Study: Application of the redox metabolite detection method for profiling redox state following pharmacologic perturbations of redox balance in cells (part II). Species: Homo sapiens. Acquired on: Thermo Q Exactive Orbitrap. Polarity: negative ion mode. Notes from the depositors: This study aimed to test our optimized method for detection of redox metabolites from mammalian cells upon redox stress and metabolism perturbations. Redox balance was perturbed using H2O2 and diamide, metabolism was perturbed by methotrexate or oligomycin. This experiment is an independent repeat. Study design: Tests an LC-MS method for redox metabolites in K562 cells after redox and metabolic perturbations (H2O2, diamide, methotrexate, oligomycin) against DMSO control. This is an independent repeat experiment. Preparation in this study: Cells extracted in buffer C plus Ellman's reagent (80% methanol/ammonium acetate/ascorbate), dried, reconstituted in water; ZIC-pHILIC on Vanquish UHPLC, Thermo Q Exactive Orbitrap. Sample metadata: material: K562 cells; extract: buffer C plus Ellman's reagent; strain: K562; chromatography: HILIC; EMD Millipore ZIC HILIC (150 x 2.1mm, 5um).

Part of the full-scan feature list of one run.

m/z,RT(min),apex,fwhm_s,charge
210.882,19.71,6.8e4,20,-
478.727,19.71,6.8e4,15,-
616.641,19.71,6.7e4,20,-
418.762,19.71,6.3e4,9,-
134.970,19.71,6.0e4,28,-
194.908,19.71,5.8e4,13,-
338.816,19.73,6.8e5,17,1
512.686,19.74,8.9e5,20,1
436.774,19.74,8.6e5,16,1
216.916,19.74,8.3e5,22,-
474.730,19.74,6.0e5,16,1
172.926,19.74,5.3e5,20,-
298.862,19.74,4.3e5,17,-
260.906,19.74,3.6e5,19,-
240.858,19.74,2.7e5,20,-
536.730,19.74,2.1e5,14,-
614.643,19.74,2.1e5,20,-
568.653,19.74,2.1e5,21,1
378.770,19.74,1.6e5,17,-
177.932,19.74,1.4e5,22,-
232.905,19.74,1.3e5,30,-
598.668,19.74,1.2e5,9,-
712.601,19.74,1.1e5,20,-
752.557,19.74,1.1e5,24,-
434.736,19.74,1.0e5,15,-
150.960,19.74,8.8e4,35,-
714.600,19.74,8.8e4,17,-
872.497,19.74,8.2e4,28,-
394.783,19.74,7.6e4,5,-
676.645,19.74,7.6e4,14,-
576.685,19.74,6.9e4,18,-
134.926,19.74,6.3e4,35,-
392.785,19.76,9.7e4,20,-
91.022,19.78,8.1e5,20,-
74.968,19.78,6.4e5,26,-
254.872,19.78,3.0e5,16,-
116.964,19.78,1.8e5,17,-
788.515,19.78,1.2e5,20,-
340.814,19.78,1.0e5,14,-
674.646,19.78,9.6e4,17,-
254.863,19.78,9.6e4,26,-
538.728,19.78,9.4e4,10,-
236.871,19.78,9.4e4,11,-
890.470,19.78,9.3e4,15,-
790.513,19.78,8.7e4,22,-
300.860,19.78,7.2e4,17,-
888.472,19.78,7.1e4,22,-
812.560,19.78,6.2e4,13,-
242.895,19.78,5.9e4,22,-
296.824,19.80,1.4e5,21,-
650.600,19.81,3.1e5,20,-
238.865,19.81,2.3e5,17,-
574.687,19.81,1.6e5,15,-
314.851,19.81,1.5e5,24,-
570.651,19.81,1.4e5,20,-
337.821,19.81,1.0e5,16,-
141.974,19.81,9.8e4,26,-
239.863,19.81,9.1e4,21,-
398.818,19.81,8.8e4,16,-
256.870,19.81,8.1e4,13,-
852.515,19.81,6.6e4,15,-
190.892,19.81,6.5e4,26,-
636.688,19.81,6.2e4,20,-
340.830,19.81,5.8e4,22,-
652.598,19.83,1.9e5,22,1
143.108,19.85,4.9e5,15,-
750.560,19.85,1.2e5,22,-
516.682,19.85,1.1e5,19,-
162.954,19.85,1.1e5,24,-
114.980,19.85,5.8e4,24,-
221.155,19.89,8.5e4,63,-
928.424,19.89,7.8e4,20,-
926.426,19.89,6.6e4,22,-
272.838,19.89,5.7e4,38,-
94.993,20.03,5.7e5,13,-
224.166,20.03,8.2e4,12,-
294.135,20.03,6.1e4,40,-
154.062,20.07,7.1e4,48,-
235.122,20.11,3.7e5,64,-
536.705,20.11,7.7e4,15,-
94.981,20.18,6.0e5,9,-
342.826,20.22,2.5e5,19,-
120.972,20.25,2.3e5,13,-
464.764,20.25,1.0e5,17,-
298.877,20.25,9.9e4,26,-
520.731,20.25,6.3e4,14,-
91.022,20.29,7.5e5,18,1
382.819,20.29,1.2e5,19,-
260.880,20.32,3.0e5,25,-
326.852,20.32,1.6e5,23,-
366.845,20.34,8.3e4,11,-
204.913,20.36,4.5e5,35,-
216.931,20.36,8.9e4,33,-
244.906,20.49,2.1e5,31,-
282.903,20.51,1.0e5,28,-
238.889,20.51,8.2e4,35,-
94.981,20.54,5.4e5,7,-
121.030,20.62,3.6e5,9,-
94.981,20.65,6.0e5,13,1
89.024,20.65,2.8e5,111,-
94.993,20.76,8.2e5,44,-
143.108,20.76,4.8e5,22,-
115.077,20.76,2.8e5,35,-
90.971,20.76,2.6e5,61,-
